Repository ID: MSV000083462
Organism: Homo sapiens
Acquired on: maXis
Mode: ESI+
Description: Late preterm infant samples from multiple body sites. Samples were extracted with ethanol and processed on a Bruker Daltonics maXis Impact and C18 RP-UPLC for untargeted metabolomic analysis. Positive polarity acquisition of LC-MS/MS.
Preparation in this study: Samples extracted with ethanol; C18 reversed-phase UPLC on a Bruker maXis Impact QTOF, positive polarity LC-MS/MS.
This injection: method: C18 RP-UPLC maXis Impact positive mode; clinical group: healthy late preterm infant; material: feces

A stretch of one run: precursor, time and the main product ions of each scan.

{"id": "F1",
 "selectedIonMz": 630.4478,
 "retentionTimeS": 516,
 "ms2": [[117.092, 1000], [175.134, 994], [447.295, 618], [389.253, 540], [233.177, 517], [505.337, 382], [563.381, 355], [621.423, 305], [313.201, 276], [331.209, 258], [157.124, 227], [371.239, 208], [115.077, 153], [157.103, 151], [448.296, 144], [627.426, 144], [255.156, 140], [390.254, 139], [99.082, 128], [186.125, 127], [87.045, 123], [564.385, 123], [619.412, 115], [545.371, 112], [561.366, 111], [487.322, 111], [59.052, 108], [108.087, 107], [506.343, 107], [628.449, 104], [622.424, 102], [176.139, 91], [630.454, 90], [445.276, 89], [387.238, 87], [137.107, 81]]}

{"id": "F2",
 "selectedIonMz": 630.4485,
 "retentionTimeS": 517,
 "ms2": [[117.092, 1000], [175.133, 747], [447.296, 629], [389.255, 515], [505.338, 423], [233.176, 397], [563.378, 381], [621.421, 374], [313.201, 263], [331.208, 245], [371.240, 243], [115.075, 241], [157.124, 223], [255.159, 195], [157.106, 184], [186.127, 177], [506.342, 167], [99.082, 164], [108.087, 160], [448.299, 142], [390.254, 138], [622.429, 131], [87.046, 127], [487.322, 123], [291.219, 123], [176.138, 107], [503.318, 100], [627.428, 90], [603.412, 89], [545.366, 83], [429.286, 81], [561.362, 75], [564.375, 75], [81.031, 71], [118.094, 65], [630.457, 65]]}

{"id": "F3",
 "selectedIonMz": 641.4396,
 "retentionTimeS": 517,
 "ms2": [[641.439, 1000], [117.093, 49], [325.201, 42], [337.106, 35], [389.253, 32], [447.294, 24], [175.135, 23], [505.335, 23], [563.381, 20], [303.138, 15], [233.174, 15], [621.418, 15], [313.204, 14], [331.211, 13], [390.262, 12], [371.244, 11], [564.385, 10], [186.126, 10], [157.123, 10], [638.427, 9], [157.104, 9], [338.107, 9], [639.381, 8], [255.159, 7], [638.930, 7], [297.279, 7], [545.369, 6], [149.058, 6], [503.322, 6]]}

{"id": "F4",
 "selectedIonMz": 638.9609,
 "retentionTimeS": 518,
 "ms2": [[117.092, 1000], [325.201, 739], [175.135, 634], [447.293, 479], [337.108, 443], [389.255, 433], [157.106, 319], [505.342, 319], [331.212, 303], [563.378, 272], [233.177, 249], [621.422, 241], [313.200, 233], [157.126, 231], [326.204, 208], [448.297, 201], [115.076, 172], [186.125, 171], [303.142, 155], [338.108, 154], [637.448, 149], [371.241, 136], [506.339, 130], [603.416, 118], [564.384, 111], [87.046, 110], [255.160, 108], [99.083, 106]]}

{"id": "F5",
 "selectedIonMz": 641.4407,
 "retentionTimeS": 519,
 "ms2": [[641.440, 1000], [325.201, 51], [337.109, 42], [389.253, 31], [117.091, 28], [447.298, 26], [175.133, 25], [505.340, 23], [621.421, 21], [563.381, 18], [331.210, 17], [303.143, 17], [157.106, 17], [255.157, 11], [233.179, 11], [506.337, 11], [371.242, 10], [326.204, 10], [638.931, 9], [638.426, 9], [186.127, 9], [338.110, 8], [313.201, 8], [639.394, 8], [149.062, 7], [429.288, 7], [390.262, 7], [99.081, 7], [639.449, 6], [622.430, 6], [115.077, 6]]}

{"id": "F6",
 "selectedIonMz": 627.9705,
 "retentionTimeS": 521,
 "ms2": [[115.077, 1000], [175.133, 451], [447.294, 389], [117.092, 367], [505.338, 315], [389.254, 280], [621.416, 220], [233.178, 189], [157.124, 177], [331.209, 177], [313.200, 156], [563.387, 145], [445.284, 136], [186.124, 133], [255.160, 124], [311.185, 123], [619.415, 115], [503.326, 101], [99.082, 101], [371.240, 99], [625.037, 99], [87.045, 93], [448.304, 87], [173.119, 87], [390.260, 86], [387.233, 84], [97.064, 83], [116.081, 82], [333.200, 82], [506.347, 80], [564.386, 80], [329.199, 78], [149.136, 77], [289.199, 76], [137.108, 75], [161.133, 71]]}

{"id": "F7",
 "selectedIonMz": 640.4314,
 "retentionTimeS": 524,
 "ms2": [[640.432, 1000], [337.106, 113], [325.200, 107], [115.076, 94], [117.091, 29], [389.264, 20], [637.438, 17], [326.201, 16], [563.378, 16], [637.376, 16], [185.115, 16], [387.242, 15], [329.190, 15], [311.187, 14], [445.283, 14], [116.078, 14], [283.267, 14], [173.118, 13], [175.135, 13], [231.162, 12], [156.102, 12], [338.106, 12], [305.163, 12], [621.434, 11], [638.516, 10], [429.284, 10], [447.300, 9], [313.208, 9], [214.134, 9]]}

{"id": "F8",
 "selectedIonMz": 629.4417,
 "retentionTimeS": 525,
 "ms2": [[115.076, 1000], [626.413, 467], [627.427, 278], [445.274, 248], [626.920, 243], [311.184, 225], [387.242, 211], [97.067, 147], [117.092, 137], [329.196, 121], [231.160, 119], [503.326, 119], [173.119, 104], [629.444, 99], [175.132, 95], [325.207, 90], [369.223, 87], [116.077, 86], [505.350, 84], [619.408, 83], [87.044, 80], [81.033, 78], [157.122, 73], [279.231, 70], [233.178, 69], [563.372, 69], [621.419, 67], [388.246, 67], [447.291, 65], [627.342, 63], [156.098, 62], [253.143, 58], [389.256, 56], [443.269, 55], [446.281, 54], [561.359, 51]]}

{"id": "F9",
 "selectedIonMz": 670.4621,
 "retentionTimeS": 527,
 "ms2": [[670.463, 1000], [117.093, 40], [447.296, 40], [175.134, 38], [233.178, 26], [389.252, 21], [505.336, 19], [563.381, 16], [621.425, 16], [365.138, 15], [667.516, 14], [331.217, 12], [325.200, 11], [313.200, 11], [564.380, 10], [215.150, 9], [448.298, 8], [668.524, 8], [291.224, 8], [650.612, 8], [186.127, 8], [115.076, 7], [99.082, 7], [157.121, 7], [545.374, 7], [157.103, 7], [390.257, 6]]}

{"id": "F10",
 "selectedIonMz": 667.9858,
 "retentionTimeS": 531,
 "ms2": [[117.092, 1000], [447.299, 770], [389.255, 711], [175.135, 649], [505.341, 536], [563.381, 402], [186.126, 315], [157.106, 304], [331.212, 298], [233.176, 291], [621.425, 289], [313.202, 218], [506.346, 216], [99.080, 215], [157.123, 212], [365.142, 198], [448.300, 164], [371.244, 151], [115.076, 150], [325.201, 141], [291.221, 133], [564.384, 120], [390.259, 118], [445.281, 113], [118.094, 108], [665.487, 103], [622.427, 103], [176.139, 94], [353.011, 93], [407.206, 91], [561.366, 85]]}

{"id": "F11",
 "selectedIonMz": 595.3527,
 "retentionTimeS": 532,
 "ms2": [[593.337, 1000], [595.350, 556], [537.272, 210], [593.442, 93], [133.088, 66], [538.275, 61], [463.207, 55], [539.283, 55], [199.133, 48], [481.206, 46], [493.243, 42], [281.137, 38], [337.109, 37], [593.249, 37], [465.205, 37], [309.281, 31]]}

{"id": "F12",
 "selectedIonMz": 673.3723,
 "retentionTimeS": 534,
 "ms2": [[670.462, 1000], [670.963, 786], [671.467, 308], [669.957, 287], [673.376, 72], [407.205, 49], [669.453, 43], [365.143, 36]]}

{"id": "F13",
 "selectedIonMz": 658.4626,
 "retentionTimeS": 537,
 "ms2": [[115.076, 1000], [655.437, 445], [445.277, 329], [655.940, 327], [117.092, 247], [97.066, 218], [387.235, 203], [311.184, 190], [173.118, 181], [503.318, 154], [329.195, 139], [175.134, 138], [157.122, 125], [656.436, 118], [563.378, 111], [561.373, 108], [99.082, 94], [656.945, 94], [369.233, 94], [185.120, 91], [156.097, 85], [389.256, 77], [619.402, 75], [231.160, 74], [621.418, 73], [116.080, 67], [443.263, 64], [233.177, 61], [543.355, 61], [447.296, 60], [331.209, 58], [379.138, 56], [448.304, 56], [501.303, 56], [271.191, 56], [505.332, 55]]}

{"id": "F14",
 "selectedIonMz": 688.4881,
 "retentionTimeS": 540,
 "ms2": [[117.091, 1000], [447.293, 734], [175.134, 677], [233.175, 629], [505.335, 534], [389.250, 517], [621.420, 411], [563.378, 389], [157.121, 301], [679.458, 288], [448.298, 277], [331.211, 270], [313.202, 260], [371.243, 246], [115.075, 230], [157.104, 229], [186.122, 225], [564.384, 219], [137.107, 207], [108.086, 195], [99.081, 190], [87.046, 180], [487.326, 152], [622.421, 140], [524.474, 138], [506.340, 126], [81.032, 125], [686.463, 119], [176.136, 118], [234.183, 117], [255.155, 117], [545.366, 115], [118.096, 108], [445.281, 106], [479.264, 101], [561.365, 99]]}

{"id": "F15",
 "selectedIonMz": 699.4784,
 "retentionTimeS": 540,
 "ms2": [[699.479, 1000], [184.074, 73], [117.092, 52], [389.252, 39], [175.133, 37], [447.294, 36], [563.376, 31], [505.333, 30], [233.178, 22], [621.420, 21], [313.198, 19], [186.125, 16], [311.293, 15], [157.106, 15], [697.489, 13], [371.240, 13], [99.081, 13], [448.301, 12], [331.212, 12], [679.460, 12], [390.256, 11], [622.422, 9], [696.544, 9], [680.471, 9], [291.215, 8], [564.386, 8], [506.340, 8], [81.032, 8], [215.146, 7], [696.435, 7], [696.469, 7], [387.241, 7], [115.075, 7]]}

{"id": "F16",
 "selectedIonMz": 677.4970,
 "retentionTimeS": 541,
 "ms2": [[365.136, 1000], [337.105, 575], [117.092, 439], [175.134, 371], [108.087, 289], [157.123, 279], [87.045, 213], [366.140, 191], [115.077, 168], [99.082, 161], [233.175, 118], [137.107, 115], [166.128, 71], [338.108, 69], [176.137, 64], [101.098, 61], [118.093, 57], [367.268, 52], [291.217, 44], [675.460, 40], [79.066, 37], [425.310, 37], [251.185, 28], [309.231, 25], [159.137, 24], [158.126, 23], [59.053, 21]]}

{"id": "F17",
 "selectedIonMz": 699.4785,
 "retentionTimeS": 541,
 "ms2": [[699.479, 1000], [184.074, 46], [117.091, 39], [447.293, 37], [621.421, 32], [389.254, 31], [563.377, 31], [505.332, 26], [175.133, 26], [679.460, 22], [186.126, 19], [157.105, 17], [233.176, 17], [313.201, 12], [390.256, 12], [448.297, 12], [680.465, 11], [696.460, 10], [215.147, 10], [564.384, 10], [696.547, 10], [331.208, 9], [697.473, 9], [622.415, 9], [337.108, 9], [81.031, 8], [255.158, 8], [371.241, 7], [506.334, 7], [115.075, 7], [603.404, 7], [561.361, 6], [176.137, 6]]}

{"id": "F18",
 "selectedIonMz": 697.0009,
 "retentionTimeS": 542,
 "ms2": [[117.091, 1000], [447.292, 709], [175.133, 609], [389.254, 569], [505.329, 467], [233.175, 466], [563.378, 458], [695.473, 313], [679.464, 308], [99.081, 263], [621.418, 262], [186.124, 260], [448.300, 260], [157.120, 245], [215.144, 234], [157.105, 222], [331.208, 202], [313.197, 191], [622.426, 171], [506.340, 168], [115.076, 162], [87.044, 157], [291.216, 153], [81.033, 134], [390.256, 132], [693.461, 124], [445.278, 122], [503.321, 119], [244.168, 110], [680.449, 106], [176.137, 98], [371.242, 95], [118.093, 93]]}

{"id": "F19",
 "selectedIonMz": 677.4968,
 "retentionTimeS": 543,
 "ms2": [[365.137, 1000], [337.106, 507], [117.091, 455], [175.134, 331], [108.086, 282], [87.045, 250], [115.076, 217], [157.123, 207], [366.140, 191], [99.081, 182], [233.175, 143], [137.108, 131], [79.066, 99], [338.109, 88], [309.229, 53], [166.129, 48], [675.464, 40], [367.267, 39], [291.220, 38], [158.126, 33], [176.134, 33], [101.096, 32], [59.052, 28], [425.315, 28], [118.094, 26], [251.187, 26], [159.138, 25], [349.261, 23], [367.139, 22]]}

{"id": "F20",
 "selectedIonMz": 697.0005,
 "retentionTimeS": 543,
 "ms2": [[117.091, 1000], [389.252, 860], [175.133, 857], [447.294, 781], [505.337, 733], [621.419, 677], [233.175, 558], [563.381, 540], [186.125, 496], [157.104, 425], [679.461, 401], [313.198, 354], [331.211, 337], [157.123, 303], [99.081, 280], [506.339, 265], [448.295, 259], [695.462, 253], [115.077, 247], [371.240, 241], [622.424, 204], [680.462, 196], [87.044, 194], [390.254, 181], [291.218, 167], [215.146, 152], [133.086, 141], [603.408, 141], [564.378, 139], [445.282, 123], [255.157, 122], [694.450, 120], [693.466, 114], [503.315, 112], [619.393, 112]]}

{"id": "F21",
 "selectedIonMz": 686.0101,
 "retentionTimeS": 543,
 "ms2": [[117.091, 1000], [175.133, 834], [447.291, 676], [389.251, 658], [505.334, 626], [563.374, 467], [621.418, 416], [679.458, 375], [233.177, 371], [115.075, 332], [157.123, 290], [99.081, 263], [313.199, 248], [331.208, 247], [448.298, 199], [157.104, 174], [108.087, 158], [255.158, 152], [291.217, 146], [506.336, 145], [186.124, 143], [564.376, 130], [503.317, 123], [137.107, 122], [371.242, 120], [87.045, 107], [680.461, 105], [390.253, 99], [561.360, 96], [487.322, 92], [176.140, 90], [622.421, 89], [367.270, 85], [445.279, 80], [429.285, 78], [619.403, 78]]}

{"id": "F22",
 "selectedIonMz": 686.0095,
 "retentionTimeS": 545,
 "ms2": [[117.091, 1000], [447.292, 800], [175.134, 712], [389.252, 649], [505.334, 644], [115.076, 605], [563.373, 485], [621.416, 435], [233.175, 414], [331.208, 380], [157.123, 352], [108.086, 307], [679.460, 301], [99.081, 275], [313.199, 218], [157.104, 217], [387.235, 196], [503.321, 187], [371.241, 174], [87.046, 164], [291.217, 163], [561.363, 157], [680.464, 156], [445.281, 146], [506.338, 135], [255.157, 129], [622.422, 129], [448.297, 124], [390.254, 123], [186.122, 121], [429.283, 118], [564.378, 103], [321.061, 102], [137.107, 98], [311.185, 96], [81.032, 91]]}

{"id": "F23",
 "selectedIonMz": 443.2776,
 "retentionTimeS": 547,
 "ms2": [[443.276, 1000], [440.359, 622], [165.091, 471], [441.363, 311], [149.133, 145], [95.086, 126], [231.137, 115], [121.101, 110], [81.070, 109], [109.101, 94], [147.116, 86], [205.119, 84], [137.131, 82], [135.117, 80], [123.117, 78], [177.089, 75], [133.100, 70], [163.110, 65], [149.098, 62], [173.096, 59], [203.111, 56], [93.069, 53], [69.072, 52], [259.035, 52], [163.149, 50], [159.116, 48], [287.207, 48], [217.123, 47], [189.129, 46], [119.087, 44], [179.066, 43], [427.357, 43], [173.133, 42], [245.150, 42], [166.097, 41], [205.199, 40]]}

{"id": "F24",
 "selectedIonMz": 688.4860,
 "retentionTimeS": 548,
 "ms2": [[115.076, 1000], [387.236, 302], [117.092, 299], [175.134, 228], [445.280, 228], [503.318, 219], [447.295, 217], [505.336, 191], [311.182, 187], [389.251, 184], [685.461, 183], [684.953, 164], [233.174, 152], [561.366, 137], [157.124, 131], [563.375, 127], [173.118, 117], [369.224, 108], [679.464, 104], [97.064, 100], [231.160, 100], [621.412, 96], [619.402, 90], [331.207, 89], [329.193, 86], [677.441, 81], [504.319, 80], [313.199, 80], [388.236, 79], [156.097, 68], [446.279, 62], [186.126, 61], [371.239, 61], [255.158, 61], [116.079, 60], [443.263, 60]]}

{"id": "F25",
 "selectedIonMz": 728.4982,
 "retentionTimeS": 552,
 "ms2": [[728.499, 1000], [724.969, 62], [117.091, 52], [389.252, 45], [725.479, 44], [447.295, 42], [505.337, 35], [563.377, 33], [175.134, 31], [233.175, 26], [679.462, 22], [186.124, 21], [157.105, 19], [621.418, 18], [313.198, 18], [725.975, 15], [331.207, 15], [506.337, 12], [448.297, 11], [725.840, 11], [184.074, 11], [726.174, 11], [99.081, 10], [371.237, 10], [390.253, 10], [680.471, 10], [726.500, 10], [215.144, 9], [622.426, 9], [291.216, 8], [429.287, 8], [564.383, 7], [561.372, 6]]}

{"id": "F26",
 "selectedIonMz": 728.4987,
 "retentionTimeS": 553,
 "ms2": [[728.499, 1000], [447.292, 48], [117.092, 43], [389.251, 40], [505.334, 40], [563.376, 34], [175.134, 34], [621.417, 30], [724.969, 29], [186.125, 24], [679.462, 23], [157.104, 20], [233.176, 19], [725.471, 18], [331.210, 18], [99.081, 15], [506.339, 12], [313.200, 12], [244.167, 10], [371.239, 10], [725.838, 9], [448.297, 9], [503.320, 9], [291.218, 9], [680.467, 9], [81.031, 9], [115.075, 8], [215.146, 8], [725.405, 8], [390.254, 8], [622.426, 8], [564.376, 7], [445.283, 7], [725.977, 6], [176.137, 6], [487.324, 6]]}

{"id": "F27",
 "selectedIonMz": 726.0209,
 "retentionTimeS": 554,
 "ms2": [[723.392, 1000], [117.091, 891], [389.251, 782], [175.133, 770], [505.335, 765], [447.294, 751], [563.377, 695], [724.465, 582], [621.415, 538], [186.125, 485], [679.459, 471], [724.400, 456], [233.175, 366], [157.104, 344], [157.121, 279], [331.209, 274], [506.338, 261], [215.145, 252], [313.199, 242], [622.423, 211], [99.081, 210], [564.378, 206], [115.076, 193], [680.463, 189], [448.299, 154], [667.332, 154], [371.237, 150], [487.324, 145], [244.166, 141], [291.217, 127], [429.280, 125], [390.253, 119], [87.046, 116], [81.033, 109], [445.281, 105], [503.324, 99]]}

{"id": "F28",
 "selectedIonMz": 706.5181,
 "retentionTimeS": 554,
 "ms2": [[365.136, 1000], [117.091, 774], [175.133, 567], [184.074, 526], [108.086, 493], [87.045, 417], [157.123, 371], [115.075, 342], [233.174, 255], [366.140, 235], [702.960, 207], [99.080, 178], [137.107, 153], [703.461, 146], [367.269, 91], [166.130, 90], [118.095, 78], [291.218, 74], [176.136, 73], [651.337, 70], [703.958, 70], [309.230, 61], [101.097, 50], [251.186, 49], [97.066, 44], [215.166, 44], [704.509, 43], [173.118, 41], [79.066, 39], [337.107, 38], [425.314, 38], [704.479, 36], [158.125, 35], [116.080, 35], [133.086, 34], [652.348, 32]]}

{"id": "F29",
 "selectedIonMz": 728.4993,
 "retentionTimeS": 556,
 "ms2": [[728.499, 1000], [447.293, 44], [505.336, 40], [117.092, 38], [389.251, 38], [563.376, 36], [175.133, 33], [621.417, 32], [679.461, 26], [337.105, 25], [186.124, 22], [157.104, 19], [233.175, 18], [331.209, 17], [313.200, 13], [506.338, 13], [115.075, 12], [371.238, 12], [157.122, 12], [448.296, 10], [564.378, 10], [680.465, 10], [725.495, 9], [390.255, 9], [724.970, 9], [215.146, 8], [622.418, 8], [429.283, 7], [99.080, 7], [503.321, 7], [445.273, 7], [726.175, 7], [561.361, 6], [725.835, 6], [338.107, 6], [619.403, 6]]}

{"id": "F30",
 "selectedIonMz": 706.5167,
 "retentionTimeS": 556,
 "ms2": [[365.137, 1000], [117.091, 629], [175.133, 497], [184.074, 423], [108.087, 411], [651.335, 407], [87.045, 371], [115.076, 347], [157.123, 290], [99.081, 287], [366.140, 263], [233.176, 230], [137.108, 151], [577.265, 140], [337.103, 125], [166.127, 107], [652.337, 103], [702.952, 86], [595.276, 79], [703.452, 69], [101.096, 68], [176.136, 63], [295.009, 60], [521.194, 57], [309.226, 55], [367.142, 55], [703.522, 55], [234.177, 54], [367.270, 54], [425.316, 52], [97.065, 50], [338.114, 49], [173.119, 46], [79.068, 46], [633.323, 46], [313.019, 45]]}

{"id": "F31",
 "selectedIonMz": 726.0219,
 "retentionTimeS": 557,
 "ms2": [[117.091, 1000], [447.294, 882], [337.105, 793], [389.253, 748], [505.335, 734], [175.133, 620], [723.392, 569], [621.419, 562], [563.378, 554], [233.174, 423], [115.076, 388], [157.106, 386], [679.460, 366], [724.394, 320], [331.209, 313], [186.124, 308], [724.464, 288], [157.120, 287], [448.298, 263], [313.200, 250], [622.420, 230], [506.334, 218], [99.081, 207], [215.148, 185], [390.254, 173], [564.382, 172], [445.277, 171], [561.360, 167], [371.239, 167], [255.158, 135], [429.286, 135], [108.086, 135], [387.236, 125], [680.460, 125], [244.166, 122], [87.044, 119]]}

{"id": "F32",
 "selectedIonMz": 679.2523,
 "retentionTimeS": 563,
 "ms2": [[365.136, 1000], [337.106, 525], [184.074, 240], [366.139, 197], [338.109, 103], [185.078, 31], [367.144, 30]]}

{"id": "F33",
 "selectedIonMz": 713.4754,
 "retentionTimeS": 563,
 "ms2": [[713.476, 1000], [115.076, 60], [87.045, 55], [710.416, 53], [175.134, 49], [679.462, 40], [389.251, 40], [505.335, 39], [117.092, 38], [447.293, 34], [690.477, 33], [621.419, 30], [563.379, 25], [711.542, 24], [445.273, 21], [475.291, 21], [157.121, 20], [331.208, 20], [233.175, 20], [313.200, 19], [99.080, 19], [387.232, 18], [262.255, 17], [337.100, 17], [711.422, 16], [203.128, 16], [255.155, 16], [690.968, 16], [341.193, 15], [417.246, 15], [691.472, 15], [200.121, 15], [280.267, 15], [81.033, 15], [619.403, 15], [711.495, 14]]}

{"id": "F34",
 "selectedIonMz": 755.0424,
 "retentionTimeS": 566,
 "ms2": [[117.091, 1000], [447.294, 835], [505.336, 794], [389.252, 752], [563.377, 723], [175.133, 710], [621.420, 608], [679.460, 524], [186.125, 478], [233.175, 455], [737.503, 401], [157.104, 380], [157.122, 345], [331.211, 268], [313.199, 245], [448.295, 244], [564.383, 225], [622.421, 222], [115.076, 219], [99.081, 217], [215.145, 201], [738.505, 195], [680.461, 193], [506.338, 188], [371.240, 183], [561.361, 142], [108.086, 141], [445.276, 141], [244.168, 127], [390.256, 127], [503.321, 122], [291.216, 122], [273.188, 118], [184.074, 117], [255.157, 105], [206.140, 96]]}

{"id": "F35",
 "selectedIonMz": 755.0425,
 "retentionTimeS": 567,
 "ms2": [[447.292, 1000], [117.091, 941], [505.334, 876], [175.133, 868], [389.250, 798], [563.376, 772], [621.417, 720], [186.124, 501], [679.460, 501], [233.175, 450], [737.501, 434], [157.104, 363], [157.122, 319], [622.424, 307], [99.081, 289], [115.076, 285], [331.210, 275], [313.198, 260], [506.337, 233], [564.379, 213], [215.146, 207], [448.294, 199], [184.074, 172], [680.464, 167], [244.167, 156], [371.241, 154], [390.254, 144], [445.278, 143], [561.363, 140], [108.087, 139], [738.504, 134], [503.319, 129], [255.155, 110], [291.219, 106], [81.032, 106], [619.406, 106]]}

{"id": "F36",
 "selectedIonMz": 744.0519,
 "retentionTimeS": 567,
 "ms2": [[117.091, 1000], [447.292, 826], [505.334, 818], [175.133, 764], [389.250, 760], [563.377, 686], [621.418, 524], [679.460, 487], [737.503, 426], [233.176, 415], [157.122, 403], [115.076, 400], [157.105, 299], [313.199, 273], [331.209, 254], [99.081, 236], [186.124, 202], [506.336, 201], [564.381, 191], [448.295, 184], [622.423, 177], [445.279, 168], [561.364, 163], [108.086, 157], [371.240, 155], [387.234, 146], [680.464, 145], [619.404, 143], [390.254, 134], [137.108, 133], [184.074, 131], [503.319, 128], [291.217, 113], [87.045, 112], [738.504, 103], [735.488, 101]]}

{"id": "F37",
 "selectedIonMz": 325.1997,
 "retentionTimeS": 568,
 "ms2": [[116.973, 1000], [325.200, 880], [139.988, 871], [88.077, 507], [118.966, 410], [233.897, 398], [141.982, 310], [102.091, 304], [191.106, 289], [261.902, 264], [279.909, 232], [284.298, 221], [175.113, 218]]}

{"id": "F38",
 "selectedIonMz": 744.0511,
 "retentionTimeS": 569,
 "ms2": [[117.092, 1000], [447.293, 774], [505.335, 712], [175.133, 709], [389.252, 649], [115.076, 639], [563.376, 557], [621.418, 480], [679.460, 465], [233.176, 417], [157.123, 346], [737.502, 316], [331.209, 278], [157.106, 261], [503.318, 255], [186.124, 239], [445.277, 228], [99.081, 226], [313.199, 218], [387.236, 201], [448.300, 176], [184.073, 165], [371.240, 163], [108.087, 162], [680.464, 158], [561.361, 158], [506.339, 144], [564.379, 140], [677.446, 132], [742.492, 121], [622.424, 116], [81.033, 110], [390.255, 108], [619.402, 103], [738.505, 103], [291.217, 101]]}

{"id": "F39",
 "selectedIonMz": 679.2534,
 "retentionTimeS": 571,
 "ms2": [[365.136, 1000], [337.105, 469], [366.141, 230], [184.073, 151], [338.108, 90], [367.142, 35], [677.480, 24], [185.079, 22]]}

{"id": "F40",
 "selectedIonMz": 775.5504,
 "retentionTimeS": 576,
 "ms2": [[117.092, 1000], [175.134, 924], [447.293, 799], [389.252, 604], [505.333, 603], [233.175, 569], [621.419, 560], [563.376, 553], [679.464, 418], [115.075, 361], [186.125, 338], [737.502, 323], [157.122, 285], [313.199, 246], [448.299, 240], [99.081, 231], [331.211, 226], [680.464, 222], [108.087, 194], [157.104, 191], [184.075, 188], [622.423, 179], [506.338, 173], [738.505, 164], [371.242, 154], [564.381, 150], [87.045, 141], [503.328, 137], [390.256, 128], [176.137, 125], [619.402, 99], [255.158, 97], [291.218, 89], [445.279, 85], [159.136, 80], [425.315, 80]]}
